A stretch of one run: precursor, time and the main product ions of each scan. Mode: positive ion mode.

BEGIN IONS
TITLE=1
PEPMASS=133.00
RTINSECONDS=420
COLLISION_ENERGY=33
132.86 337
114.94 172
113.91 235
104.97 38
103.73 78
100.87 999
88.83 68
86.85 214
85.85 84
72.92 588
END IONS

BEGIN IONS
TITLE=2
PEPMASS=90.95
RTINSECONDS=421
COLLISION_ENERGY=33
90.87 999
72.98 35
61.84 55
60.81 41
END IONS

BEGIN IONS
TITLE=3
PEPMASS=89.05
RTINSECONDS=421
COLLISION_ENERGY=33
88.86 999
60.79 108
END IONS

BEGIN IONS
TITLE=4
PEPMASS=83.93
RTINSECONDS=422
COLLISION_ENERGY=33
83.91 999
END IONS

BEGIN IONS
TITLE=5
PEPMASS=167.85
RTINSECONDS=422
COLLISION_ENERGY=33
151.05 697
149.96 999
149.07 454
139.93 205
139.00 164
122.96 83
122.07 222
121.05 518
84.93 103
83.98 460
END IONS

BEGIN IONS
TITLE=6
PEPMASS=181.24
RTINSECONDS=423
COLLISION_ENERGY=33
164.16 40
163.01 171
162.01 58
161.05 23
148.97 22
136.05 33
135.04 340
134.06 999
133.00 585
END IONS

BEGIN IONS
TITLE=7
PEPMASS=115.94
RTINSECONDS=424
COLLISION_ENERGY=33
115.99 742
96.88 68
87.84 27
86.99 29
83.86 999
END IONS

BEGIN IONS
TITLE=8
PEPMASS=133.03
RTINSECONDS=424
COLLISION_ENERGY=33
132.92 316
114.91 194
113.92 267
103.80 59
100.92 999
88.92 57
86.92 209
85.94 112
74.95 40
72.92 508
END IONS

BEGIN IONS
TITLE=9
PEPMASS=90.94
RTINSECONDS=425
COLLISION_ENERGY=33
90.81 999
72.89 29
61.87 45
END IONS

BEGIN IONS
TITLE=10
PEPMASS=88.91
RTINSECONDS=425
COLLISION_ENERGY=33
88.86 999
60.80 75
END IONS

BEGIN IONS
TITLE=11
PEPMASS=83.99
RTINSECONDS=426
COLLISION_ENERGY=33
83.89 999
END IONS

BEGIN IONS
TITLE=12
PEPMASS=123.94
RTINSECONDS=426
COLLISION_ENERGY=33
123.96 691
106.81 999
106.11 70
94.94 21
67.96 97
56.87 22
END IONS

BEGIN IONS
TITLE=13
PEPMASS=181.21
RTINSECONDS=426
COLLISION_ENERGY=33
164.06 34
162.95 195
162.02 59
160.85 22
136.00 34
134.97 327
133.89 999
132.93 556
132.21 59
END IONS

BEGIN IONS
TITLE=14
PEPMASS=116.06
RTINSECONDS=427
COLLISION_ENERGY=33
115.94 736
96.88 56
87.86 25
86.99 32
83.83 999
END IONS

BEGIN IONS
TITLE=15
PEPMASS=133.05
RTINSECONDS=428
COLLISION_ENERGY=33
132.93 404
116.02 60
114.89 261
113.91 290
104.85 46
103.85 54
100.94 999
86.88 247
85.95 149
72.82 533
END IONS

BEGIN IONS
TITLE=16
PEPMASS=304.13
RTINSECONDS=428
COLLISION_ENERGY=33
286.85 999
285.88 82
199.11 169
END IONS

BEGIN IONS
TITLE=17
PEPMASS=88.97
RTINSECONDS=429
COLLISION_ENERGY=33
88.93 999
60.83 113
END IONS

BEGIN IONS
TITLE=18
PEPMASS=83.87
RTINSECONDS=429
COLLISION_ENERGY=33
83.81 999
82.99 12
END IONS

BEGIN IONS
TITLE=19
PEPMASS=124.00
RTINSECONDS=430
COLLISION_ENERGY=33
123.85 697
106.97 999
94.93 24
67.79 108
56.88 23
END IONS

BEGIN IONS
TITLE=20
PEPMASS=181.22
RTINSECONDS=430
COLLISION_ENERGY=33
164.01 33
163.04 198
161.98 66
160.90 25
136.07 32
134.96 289
134.06 999
133.09 582
132.15 48
END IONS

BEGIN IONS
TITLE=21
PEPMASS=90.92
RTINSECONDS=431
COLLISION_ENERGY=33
90.81 999
72.93 27
61.82 41
END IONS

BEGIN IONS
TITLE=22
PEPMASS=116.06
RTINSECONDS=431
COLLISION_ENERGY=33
115.92 700
97.96 22
96.89 49
87.88 22
86.87 35
83.86 999
END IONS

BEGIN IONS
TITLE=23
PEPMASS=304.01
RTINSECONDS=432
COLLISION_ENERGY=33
286.98 999
286.09 81
285.25 27
199.13 193
110.96 21
END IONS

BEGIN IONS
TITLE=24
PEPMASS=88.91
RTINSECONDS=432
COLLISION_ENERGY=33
88.85 999
60.88 94
END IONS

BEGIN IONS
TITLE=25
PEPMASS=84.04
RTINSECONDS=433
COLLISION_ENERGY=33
83.91 999
END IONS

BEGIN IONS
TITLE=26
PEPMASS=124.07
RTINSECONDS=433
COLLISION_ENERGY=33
123.83 621
106.87 999
105.92 48
67.88 87
END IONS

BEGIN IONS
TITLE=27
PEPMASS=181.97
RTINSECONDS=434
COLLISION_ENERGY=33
165.02 27
163.81 261
163.16 93
161.97 36
136.04 53
135.07 394
134.02 999
133.04 498
END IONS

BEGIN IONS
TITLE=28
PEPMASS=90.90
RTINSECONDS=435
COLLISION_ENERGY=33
90.90 999
72.93 28
61.87 52
END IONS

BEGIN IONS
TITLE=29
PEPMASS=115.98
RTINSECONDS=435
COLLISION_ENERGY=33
115.99 686
96.84 65
87.88 27
86.84 38
83.87 999
END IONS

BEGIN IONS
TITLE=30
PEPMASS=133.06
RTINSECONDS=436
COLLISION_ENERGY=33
132.97 551
115.99 107
114.80 415
113.82 438
101.07 999
100.46 190
86.97 352
85.85 194
74.97 75
72.87 724
END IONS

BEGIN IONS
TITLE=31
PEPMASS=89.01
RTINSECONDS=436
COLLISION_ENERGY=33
88.87 999
60.94 112
END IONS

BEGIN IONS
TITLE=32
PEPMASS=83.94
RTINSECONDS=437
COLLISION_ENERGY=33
83.82 999
END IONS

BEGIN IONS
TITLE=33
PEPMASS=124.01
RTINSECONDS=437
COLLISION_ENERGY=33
123.99 663
106.94 999
106.09 67
95.00 20
67.91 97
END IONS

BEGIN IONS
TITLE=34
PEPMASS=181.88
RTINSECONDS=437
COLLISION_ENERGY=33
165.03 24
163.82 241
163.04 75
161.93 34
136.04 53
135.01 437
133.99 999
133.13 647
END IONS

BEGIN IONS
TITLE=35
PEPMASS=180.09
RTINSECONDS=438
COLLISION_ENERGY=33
180.00 42
163.02 914
161.99 233
160.95 149
151.85 45
150.92 76
135.05 283
134.01 999
133.04 856
132.02 112
END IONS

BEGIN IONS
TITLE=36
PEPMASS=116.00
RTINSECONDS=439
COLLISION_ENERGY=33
115.83 704
96.87 71
86.70 31
83.80 999
END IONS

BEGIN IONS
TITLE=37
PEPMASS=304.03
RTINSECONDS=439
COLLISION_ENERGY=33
287.02 999
286.42 354
285.32 49
199.14 240
111.02 27
END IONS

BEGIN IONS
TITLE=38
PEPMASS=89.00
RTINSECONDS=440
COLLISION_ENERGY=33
88.92 999
60.93 114
END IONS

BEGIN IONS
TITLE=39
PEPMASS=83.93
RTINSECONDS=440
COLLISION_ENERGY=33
83.90 999
END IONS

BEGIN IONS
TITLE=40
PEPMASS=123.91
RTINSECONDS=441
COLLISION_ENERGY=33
123.93 723
106.76 999
94.93 33
67.84 102
56.76 22
END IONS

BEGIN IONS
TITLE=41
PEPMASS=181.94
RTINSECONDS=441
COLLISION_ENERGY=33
164.98 24
163.87 301
163.12 67
161.95 39
136.01 53
134.95 356
133.99 999
133.03 438
END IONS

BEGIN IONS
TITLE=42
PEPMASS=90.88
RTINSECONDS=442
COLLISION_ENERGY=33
90.85 999
72.92 35
71.93 21
61.89 42
61.00 24
END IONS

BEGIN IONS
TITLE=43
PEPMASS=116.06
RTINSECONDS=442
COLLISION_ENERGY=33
115.90 717
98.96 21
96.89 57
87.86 27
86.78 30
83.78 999
END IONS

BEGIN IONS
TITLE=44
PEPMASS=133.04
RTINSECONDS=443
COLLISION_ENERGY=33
133.06 430
115.91 70
114.92 236
113.83 302
103.90 43
100.87 999
86.80 232
85.87 149
74.94 60
72.88 525
END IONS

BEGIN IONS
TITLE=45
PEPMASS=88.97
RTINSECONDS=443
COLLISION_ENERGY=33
88.92 999
60.90 112
END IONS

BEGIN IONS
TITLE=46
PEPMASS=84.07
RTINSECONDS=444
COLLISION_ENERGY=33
83.83 999
82.96 10
END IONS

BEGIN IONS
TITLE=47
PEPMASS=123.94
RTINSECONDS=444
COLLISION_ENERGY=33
123.92 855
106.86 999
106.22 101
94.90 32
78.92 20
67.80 114
56.78 22
END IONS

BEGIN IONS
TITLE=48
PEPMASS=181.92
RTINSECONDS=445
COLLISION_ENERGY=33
165.05 33
163.91 301
163.28 126
161.99 26
135.97 61
135.02 392
134.04 999
132.95 491
END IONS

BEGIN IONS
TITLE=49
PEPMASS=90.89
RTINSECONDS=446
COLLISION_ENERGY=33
90.93 999
73.99 12
72.96 50
71.97 10
61.79 74
60.83 45
END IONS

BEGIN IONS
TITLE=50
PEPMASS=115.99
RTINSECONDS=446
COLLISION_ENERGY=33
115.95 711
98.91 25
97.90 28
96.91 141
87.96 25
86.85 51
83.88 999
END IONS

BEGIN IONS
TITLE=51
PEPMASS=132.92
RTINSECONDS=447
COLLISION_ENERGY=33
132.96 234
116.03 34
114.89 169
113.95 173
104.88 29
100.88 999
86.90 191
85.98 95
74.78 28
72.91 546
END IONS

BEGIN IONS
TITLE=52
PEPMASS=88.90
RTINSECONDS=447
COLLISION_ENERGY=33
88.94 999
60.88 119
END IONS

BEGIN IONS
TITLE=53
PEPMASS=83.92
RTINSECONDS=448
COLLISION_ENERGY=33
83.77 999
END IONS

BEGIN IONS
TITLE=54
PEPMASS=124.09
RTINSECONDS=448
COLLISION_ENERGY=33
123.95 646
106.91 999
105.74 47
94.90 27
67.81 100
END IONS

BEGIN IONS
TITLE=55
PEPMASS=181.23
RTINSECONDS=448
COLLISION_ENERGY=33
164.06 50
162.93 170
161.87 68
160.94 26
135.93 41
135.00 384
134.01 999
133.02 655
132.28 50
END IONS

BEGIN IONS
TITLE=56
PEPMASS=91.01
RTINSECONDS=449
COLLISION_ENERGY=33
90.89 999
72.79 36
71.90 9
62.96 8
61.93 33
END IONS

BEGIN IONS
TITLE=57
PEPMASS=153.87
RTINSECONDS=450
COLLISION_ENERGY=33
154.01 43
136.95 54
135.91 999
135.09 303
125.81 29
124.80 55
109.04 33
106.90 41
END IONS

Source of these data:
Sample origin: Nicotiana tabacum
Sample: strain: White Burley; method: LC-MS positive ion mode, Thermo LTQ; material: leaf
Study: M-CMV infected Nicotiana tabacum
Repository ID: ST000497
